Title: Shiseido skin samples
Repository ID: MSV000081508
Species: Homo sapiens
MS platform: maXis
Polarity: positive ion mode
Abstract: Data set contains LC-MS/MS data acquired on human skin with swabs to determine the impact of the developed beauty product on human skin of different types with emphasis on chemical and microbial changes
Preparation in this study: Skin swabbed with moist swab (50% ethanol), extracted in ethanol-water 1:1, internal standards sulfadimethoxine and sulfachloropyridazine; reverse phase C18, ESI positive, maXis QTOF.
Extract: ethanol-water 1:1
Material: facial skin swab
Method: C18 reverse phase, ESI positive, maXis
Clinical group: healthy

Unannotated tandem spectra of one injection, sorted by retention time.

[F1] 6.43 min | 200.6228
n	m/z	rel. int.
1	85.098	17
2	100.989	16
3	107.048	13
4	109.101	17
5	123.116	17
6	131.002	29
7	137.007	13
8	137.140	17
9	149.013	38
10	150.018	12
11	156.047	12
12	156.137	12
13	167.025	100
14	181.130	16
15	182.982	14
16	183.062	14
17	193.186	14
18	198.119	53

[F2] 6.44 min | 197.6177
n	m/z	rel. int.
1	83.086	25
2	98.980	28
3	109.099	24
4	130.986	20
5	149.013	35
6	149.054	6
7	149.146	6
8	149.169	13
9	162.972	22
10	167.026	100
11	167.112	26
12	185.039	17
13	186.107	37
14	187.072	14
15	193.189	24
16	195.103	24

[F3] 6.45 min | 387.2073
n	m/z	rel. int.
1	134.073	9
2	267.167	26
3	268.180	8
4	285.177	40
5	286.174	13
6	303.183	100
7	304.187	12
8	321.194	22
9	325.234	34
10	326.236	12
11	332.848	10
12	336.653	8
13	339.203	10
14	359.216	12
15	368.874	15
16	371.896	8
17	380.189	8
18	387.205	61

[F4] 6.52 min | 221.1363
n	m/z	rel. int.
1	97.115	10
2	107.085	10
3	112.992	18
4	127.144	10
5	131.004	53
6	149.012	100
7	167.024	48
8	175.062	12
9	180.111	32
10	184.970	12
11	185.033	41
12	188.006	12
13	189.004	12
14	189.115	18
15	193.193	16
16	198.119	76
17	199.120	21
18	211.204	21

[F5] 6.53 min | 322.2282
n	m/z	rel. int.
1	196.083	22
2	223.045	26
3	228.128	23
4	235.044	17
5	239.940	23
6	279.112	28
7	285.175	43
8	285.215	32
9	285.244	17
10	286.241	24
11	299.902	23
12	303.182	68
13	303.256	21
14	305.252	24
15	308.904	19
16	309.900	19
17	319.713	18
18	322.227	100

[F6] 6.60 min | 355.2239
n	m/z	rel. int.
1	95.085	14
2	133.083	10
3	145.096	8
4	182.074	9
5	252.081	9
6	253.149	9
7	262.177	8
8	264.087	8
9	272.892	14
10	288.896	8
11	288.924	8
12	290.905	11
13	294.899	8
14	298.204	10
15	331.209	10
16	353.255	19
17	353.700	10
18	355.226	100

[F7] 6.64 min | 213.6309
n	m/z	rel. int.
1	95.085	22
2	113.001	5
3	113.996	21
4	121.096	24
5	123.115	18
6	131.006	77
7	135.117	19
8	149.011	28
9	156.051	29
10	160.925	25
11	167.023	51
12	171.961	21
13	185.034	23
14	193.115	100
15	193.945	25

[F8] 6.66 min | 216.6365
n	m/z	rel. int.
1	95.097	35
2	98.105	34
3	109.102	27
4	115.021	24
5	123.115	21
6	132.004	39
7	133.035	25
8	149.010	95
9	153.011	35
10	156.058	38
11	167.025	100
12	175.102	15
13	176.058	42
14	196.121	36
15	198.106	18
16	205.129	75
17	207.207	38
18	214.852	30

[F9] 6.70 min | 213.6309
n	m/z	rel. int.
1	93.073	16
2	97.063	14
3	112.996	18
4	121.101	15
5	121.115	16
6	123.117	23
7	131.001	46
8	135.116	27
9	149.009	64
10	151.042	14
11	167.022	81
12	169.163	19
13	186.929	13
14	193.116	80
15	194.121	13
16	195.936	15
17	202.124	100
18	211.134	21

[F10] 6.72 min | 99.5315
n	m/z	rel. int.
1	79.004	11
2	81.890	5
3	88.023	100
4	97.030	36

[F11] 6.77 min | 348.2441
n	m/z	rel. int.
1	112.029	10
2	121.101	6
3	131.004	7
4	180.048	7
5	219.214	7
6	223.055	20
7	255.212	7
8	266.856	10
9	280.938	8
10	293.179	30
11	294.180	6
12	311.190	49
13	311.252	13
14	312.189	17
15	327.762	6
16	329.202	31
17	338.894	6
18	348.243	100

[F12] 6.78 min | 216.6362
n	m/z	rel. int.
1	95.083	23
2	98.976	24
3	100.990	21
4	110.108	41
5	112.989	17
6	121.098	40
7	131.001	100
8	134.033	18
9	149.009	41
10	167.019	34
11	178.105	8
12	198.960	41
13	201.100	29
14	215.130	14

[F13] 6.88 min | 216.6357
n	m/z	rel. int.
1	98.973	36
2	119.084	42
3	131.000	76
4	149.015	70
5	167.022	88
6	174.206	6
7	175.001	14
8	175.127	42
9	193.122	32
10	205.126	100
11	206.126	49
12	207.202	35
13	213.078	38
14	215.092	30

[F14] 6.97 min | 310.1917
n	m/z	rel. int.
1	139.052	10
2	189.046	9
3	205.089	11
4	206.125	20
5	207.053	13
6	230.070	10
7	230.932	8
8	233.070	6
9	239.139	10
10	246.968	8
11	255.226	16
12	267.165	7
13	287.153	8
14	295.116	10
15	299.909	10
16	303.184	20
17	307.100	8
18	310.192	100

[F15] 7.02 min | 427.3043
n	m/z	rel. int.
1	278.925	3
2	307.196	5
3	318.198	4
4	322.853	5
5	322.894	3
6	324.317	4
7	325.213	6
8	338.888	5
9	342.026	3
10	343.207	11
11	347.318	4
12	350.168	4
13	399.237	3
14	403.294	3
15	416.331	3
16	424.920	9
17	425.264	4
18	427.303	100

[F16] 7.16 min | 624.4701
n	m/z	rel. int.
1	89.060	3
2	99.043	4
3	133.087	7
4	175.147	4
5	177.115	4
6	185.153	5
7	219.211	7
8	281.248	100
9	282.253	17
10	296.871	3
11	309.275	7
12	329.202	5
13	413.319	3
14	477.785	3
15	607.438	34
16	608.444	7
17	624.467	66

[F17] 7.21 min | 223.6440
n	m/z	rel. int.
1	96.994	25
2	109.101	19
3	119.020	21
4	131.005	57
5	149.009	100
6	165.062	26
7	167.022	16
8	189.125	11
9	191.123	26
10	194.122	38
11	200.969	21
12	203.181	35
13	212.136	27
14	221.145	48

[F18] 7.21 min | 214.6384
n	m/z	rel. int.
1	95.086	45
2	109.100	15
3	123.116	18
4	131.002	45
5	137.134	20
6	149.021	28
7	154.959	27
8	155.171	5
9	167.027	79
10	174.973	24
11	202.950	33
12	203.133	63
13	208.143	5
14	212.135	100
15	213.110	28

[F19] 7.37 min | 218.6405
n	m/z	rel. int.
1	93.065	16
2	98.975	28
3	107.086	23
4	109.098	33
5	111.085	19
6	121.102	17
7	131.002	100
8	149.014	62
9	163.142	26
10	167.024	21
11	194.907	28
12	195.065	20
13	198.126	31
14	207.133	70
15	216.917	9
16	217.107	56

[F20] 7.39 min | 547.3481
n	m/z	rel. int.
1	162.125	4
2	233.079	4
3	233.225	4
4	283.259	22
5	284.270	4
6	285.264	3
7	309.190	3
8	370.388	3
9	410.186	4
10	460.255	4
11	471.375	3
12	523.268	4
13	529.310	3
14	544.331	4
15	544.396	10
16	544.833	3
17	545.402	5
18	547.344	100

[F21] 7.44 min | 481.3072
n	m/z	rel. int.
1	111.117	55
2	174.073	65
3	227.085	47
4	260.092	38
5	269.238	45
6	327.218	45
7	337.203	39
8	347.220	49
9	367.265	68
10	367.297	54
11	378.923	55
12	383.246	43
13	406.062	100
14	406.282	50
15	417.721	46
16	469.837	65
17	478.801	45
18	479.314	82

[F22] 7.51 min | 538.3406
n	m/z	rel. int.
1	146.092	8
2	153.131	8
3	161.121	8
4	177.121	12
5	196.086	8
6	249.098	8
7	266.952	9
8	283.268	31
9	297.281	9
10	301.163	8
11	309.278	38
12	385.822	9
13	403.268	9
14	437.327	10
15	471.243	8
16	528.019	8
17	535.327	13
18	538.341	100

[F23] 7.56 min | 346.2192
n	m/z	rel. int.
1	139.053	12
2	174.067	8
3	189.037	8
4	205.073	10
5	218.104	8
6	227.104	7
7	241.242	4
8	251.085	8
9	277.098	5
10	278.896	7
11	283.261	31
12	284.264	8
13	293.691	11
14	300.896	15
15	312.379	4
16	326.919	5
17	327.233	8
18	346.220	100

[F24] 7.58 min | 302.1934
n	m/z	rel. int.
1	152.059	11
2	174.066	5
3	183.076	21
4	184.069	6
5	207.051	2
6	207.144	5
7	208.916	3
8	216.896	5
9	225.063	5
10	233.071	12
11	234.069	4
12	235.081	4
13	247.123	4
14	251.075	3
15	272.932	3
16	277.094	9
17	283.262	20
18	302.191	100

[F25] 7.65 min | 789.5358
n	m/z	rel. int.
1	171.084	1
2	239.155	1
3	240.155	1
4	311.286	2
5	419.244	1
6	485.303	2
7	507.276	2
8	508.275	2
9	547.354	1
10	558.353	1
11	567.287	1
12	603.212	1
13	605.796	1
14	662.688	1
15	676.752	1
16	692.667	1
17	787.224	2
18	789.534	100

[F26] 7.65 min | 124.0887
n	m/z	rel. int.
1	123.965	17
2	124.018	15
3	124.038	18
4	124.086	100
5	124.106	15

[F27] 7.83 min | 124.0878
n	m/z	rel. int.
1	124.037	11
2	124.087	100

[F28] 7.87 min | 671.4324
n	m/z	rel. int.
1	157.044	71
2	175.132	56
3	189.115	45
4	282.289	61
5	327.211	43
6	337.306	83
7	392.267	45
8	518.417	50
9	532.317	56
10	546.629	40
11	588.303	58
12	601.431	100
13	623.412	55
14	626.767	46
15	645.748	49
16	668.506	41
17	668.785	57
18	669.416	61

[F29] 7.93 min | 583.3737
n	m/z	rel. int.
1	149.100	44
2	241.098	25
3	241.178	27
4	283.185	45
5	317.993	34
6	325.308	33
7	338.853	36
8	430.836	29
9	461.809	26
10	504.880	29
11	513.385	29
12	526.716	24
13	534.744	25
14	547.321	28
15	561.794	26
16	581.045	30
17	581.371	28
18	583.366	100

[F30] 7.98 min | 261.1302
n	m/z	rel. int.
1	104.911	2
2	145.104	8
3	149.011	8
4	164.105	9
5	201.114	6
6	261.132	100

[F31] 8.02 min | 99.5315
n	m/z	rel. int.
1	88.024	100
2	97.011	78
3	99.529	89

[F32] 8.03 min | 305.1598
n	m/z	rel. int.
1	107.068	21
2	107.969	17
3	162.894	19
4	162.911	23
5	245.071	16
6	265.268	15
7	287.166	12
8	305.158	100

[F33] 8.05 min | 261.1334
n	m/z	rel. int.
1	135.120	10
2	184.101	7
3	219.115	8
4	220.904	8
5	234.143	17
6	259.155	9
7	261.133	100

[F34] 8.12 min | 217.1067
n	m/z	rel. int.
1	174.975	5
2	181.191	5
3	198.960	20
4	200.926	20
5	217.104	100

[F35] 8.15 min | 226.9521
n	m/z	rel. int.
1	90.977	93
2	111.002	8
3	158.965	100
4	203.133	32
5	223.063	34

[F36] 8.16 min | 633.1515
n	m/z	rel. int.
1	217.002	16
2	225.034	9
3	232.139	24
4	289.134	16
5	289.165	11
6	381.281	10
7	458.809	17
8	515.342	10
9	524.760	11
10	536.810	12
11	548.782	14
12	559.761	12
13	562.758	13
14	578.702	9
15	630.419	10
16	630.766	17
17	631.457	40
18	633.148	100

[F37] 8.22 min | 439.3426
n	m/z	rel. int.
1	186.943	16
2	288.136	9
3	355.149	9
4	386.095	3
5	392.867	12
6	437.237	7
7	439.346	100

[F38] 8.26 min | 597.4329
n	m/z	rel. int.
1	158.877	2
2	297.265	2
3	310.904	4
4	349.985	5
5	472.807	4
6	484.792	9
7	516.747	5
8	526.379	7
9	551.279	6
10	555.757	8
11	568.403	5
12	579.068	3
13	581.130	6
14	587.394	3
15	597.433	100

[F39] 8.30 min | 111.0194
n	m/z	rel. int.
1	97.027	33
2	109.017	100

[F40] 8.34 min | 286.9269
n	m/z	rel. int.
1	175.041	9
2	201.828	6
3	206.970	8
4	209.074	25
5	218.934	5
6	222.905	13
7	232.875	18
8	240.920	100
9	249.028	13
10	252.899	18
11	261.887	31
12	268.884	17
13	285.166	27
14	285.278	22

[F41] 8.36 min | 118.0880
n	m/z	rel. int.
1	108.514	47
2	118.085	100

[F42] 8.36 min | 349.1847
n	m/z	rel. int.
1	174.127	30
2	223.025	13
3	336.883	25
4	347.200	29
5	349.185	100

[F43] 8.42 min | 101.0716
n	m/z	rel. int.
1	98.002	30
2	101.071	100

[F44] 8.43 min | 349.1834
n	m/z	rel. int.
1	95.084	18
2	333.881	3
3	349.186	100

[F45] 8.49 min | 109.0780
n	m/z	rel. int.
1	108.519	83
2	109.078	100

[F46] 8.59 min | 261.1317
n	m/z	rel. int.
1	90.975	6
2	118.975	2
3	202.132	1
4	217.073	6
5	236.886	5
6	241.240	2
7	255.907	6
8	261.131	100

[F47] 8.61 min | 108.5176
n	m/z	rel. int.
1	108.074	100

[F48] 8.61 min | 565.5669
n	m/z	rel. int.
1	280.202	25
2	281.297	9
3	282.287	34
4	283.175	11
5	283.283	29
6	299.302	27
7	310.307	56
8	311.315	12
9	322.863	23
10	366.378	9
11	392.954	14
12	398.844	17
13	454.793	11
14	480.791	8
15	519.434	11
16	563.367	13
17	563.426	9
18	565.559	100

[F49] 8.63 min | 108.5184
n	m/z	rel. int.
1	97.515	100

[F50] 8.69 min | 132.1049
n	m/z	rel. int.
1	87.103	75
2	88.001	93
3	111.015	100
4	114.058	96
5	126.957	95

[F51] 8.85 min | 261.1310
n	m/z	rel. int.
1	86.056	6
2	199.115	6
3	261.130	100

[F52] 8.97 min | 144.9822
n	m/z	rel. int.
1	91.053	13
2	103.955	38
3	121.967	100
4	144.980	55

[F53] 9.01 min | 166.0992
n	m/z	rel. int.
1	80.949	44
2	82.030	45
3	121.074	56
4	124.091	67
5	149.074	30
6	166.103	100

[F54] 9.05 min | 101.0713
n	m/z	rel. int.
1	101.071	100
2	101.347	2

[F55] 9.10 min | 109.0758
n	m/z	rel. int.
1	108.079	41
2	109.075	100

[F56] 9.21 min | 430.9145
n	m/z	rel. int.
1	158.970	11
2	215.135	22
3	222.907	15
4	226.948	100
5	228.994	25
6	262.975	16
7	278.904	26
8	294.939	17
9	300.852	17
10	300.885	27
11	322.862	24
12	362.964	16
13	368.876	28
14	372.429	12
15	413.232	23
16	429.274	14
17	429.305	13

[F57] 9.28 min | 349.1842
n	m/z	rel. int.
1	239.139	13
2	301.875	5
3	349.182	100

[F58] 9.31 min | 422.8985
n	m/z	rel. int.
1	222.910	44
2	240.915	59
3	275.242	5
4	277.988	17
5	308.903	100
6	309.893	14
7	312.892	18
8	330.885	4
9	332.879	30
10	354.897	12
11	360.857	78
12	376.808	22
13	376.889	30
14	377.889	40
15	383.143	18
16	403.210	5

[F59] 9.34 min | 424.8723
n	m/z	rel. int.
1	122.984	44
2	184.896	31
3	218.936	40
4	222.907	100
5	223.916	38
6	240.917	26
7	254.978	25
8	258.928	28
9	300.893	42
10	308.912	23
11	330.890	47
12	333.993	39
13	340.874	25
14	342.841	39
15	358.821	24
16	360.861	50
17	376.898	55
18	422.440	39

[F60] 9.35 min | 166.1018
n	m/z	rel. int.
1	124.087	46
2	124.121	35
3	148.089	14
4	166.099	100

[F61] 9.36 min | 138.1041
n	m/z	rel. int.
1	137.108	28
2	137.264	8
3	138.104	100

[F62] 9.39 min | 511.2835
n	m/z	rel. int.
1	109.061	4
2	142.938	100
3	144.933	7
4	160.949	34
5	178.982	5
6	206.876	4
7	240.922	5
8	259.822	3
9	276.096	3
10	278.899	3
11	282.287	5
12	376.274	4
13	442.101	3
14	450.809	4
15	469.393	5
16	470.370	4
17	508.996	4
18	511.287	20

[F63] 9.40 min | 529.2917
n	m/z	rel. int.
1	142.941	100
2	142.962	19
3	158.914	15
4	190.899	25
5	282.028	15
6	287.054	9
7	344.842	19
8	362.852	15
9	398.818	12
10	400.062	10
11	420.815	18
12	480.748	11
13	511.279	88
14	512.287	27
15	512.516	19
16	513.284	14
17	527.383	15
18	529.298	31

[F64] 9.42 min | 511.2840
n	m/z	rel. int.
1	142.938	100
2	144.934	9
3	160.949	17
4	172.978	3
5	305.156	3
6	511.280	26

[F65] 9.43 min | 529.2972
n	m/z	rel. int.
1	142.939	100
2	160.946	12
3	226.944	40
4	227.947	14
5	238.901	14
6	283.133	19
7	304.112	16
8	364.827	13
9	391.212	15
10	440.896	13
11	461.041	14
12	466.864	23
13	486.973	22
14	510.996	12
15	511.282	60
16	512.279	18
17	512.325	26
18	526.381	13

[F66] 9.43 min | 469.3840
n	m/z	rel. int.
1	308.801	17
2	332.227	50
3	338.809	54
4	400.775	53
5	422.759	49
6	422.791	100
7	446.745	17

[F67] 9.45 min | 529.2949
n	m/z	rel. int.
1	142.937	100
2	160.909	12
3	160.949	13
4	190.888	11
5	226.956	11
6	294.935	11
7	300.170	9
8	344.779	10
9	360.850	8
10	393.200	9
11	418.772	9
12	464.956	9
13	511.288	58
14	512.293	16
15	513.278	9
16	515.287	11
17	527.266	12
18	527.422	14

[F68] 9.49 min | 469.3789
n	m/z	rel. int.
1	288.183	4
2	300.983	13
3	305.975	2
4	402.792	9
5	422.795	22
6	422.871	12
7	422.978	8
8	423.794	10
9	448.860	5
10	452.719	5
11	467.439	6
12	469.378	100

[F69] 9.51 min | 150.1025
n	m/z	rel. int.
1	91.053	20
2	106.063	16
3	150.100	100

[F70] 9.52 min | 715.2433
n	m/z	rel. int.
1	164.923	100
2	185.154	22
3	197.115	19
4	232.904	41
5	300.897	51
6	302.903	14
7	305.869	19
8	322.865	16
9	508.765	20
10	510.992	14
11	549.302	20
12	558.808	17
13	582.715	14
14	599.440	19
15	644.526	15
16	647.268	31
17	652.734	15
18	697.528	16

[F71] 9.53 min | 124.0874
n	m/z	rel. int.
1	123.094	12
2	123.965	3
3	124.036	3
4	124.056	1
5	124.087	100
6	124.143	1

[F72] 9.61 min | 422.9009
n	m/z	rel. int.
1	156.012	26
2	222.912	30
3	226.959	32
4	240.919	100
5	241.917	45
6	242.924	32
7	244.885	25
8	262.903	21
9	300.879	43
10	308.903	97
11	310.915	20
12	312.884	30
13	326.904	20
14	344.854	39
15	354.908	30
16	377.902	24
17	378.852	45
18	421.262	16

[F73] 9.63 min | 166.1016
n	m/z	rel. int.
1	107.063	100
2	124.075	85
3	125.072	67
4	149.076	67

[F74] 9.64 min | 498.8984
n	m/z	rel. int.
1	158.964	29
2	226.947	100
3	282.875	47
4	298.883	12
5	302.212	13
6	304.858	22
7	318.862	15
8	322.857	17
9	328.968	21
10	334.910	16
11	364.181	23
12	383.168	24
13	390.851	13
14	420.821	25
15	432.986	16
16	436.855	14
17	441.017	17
18	497.360	14
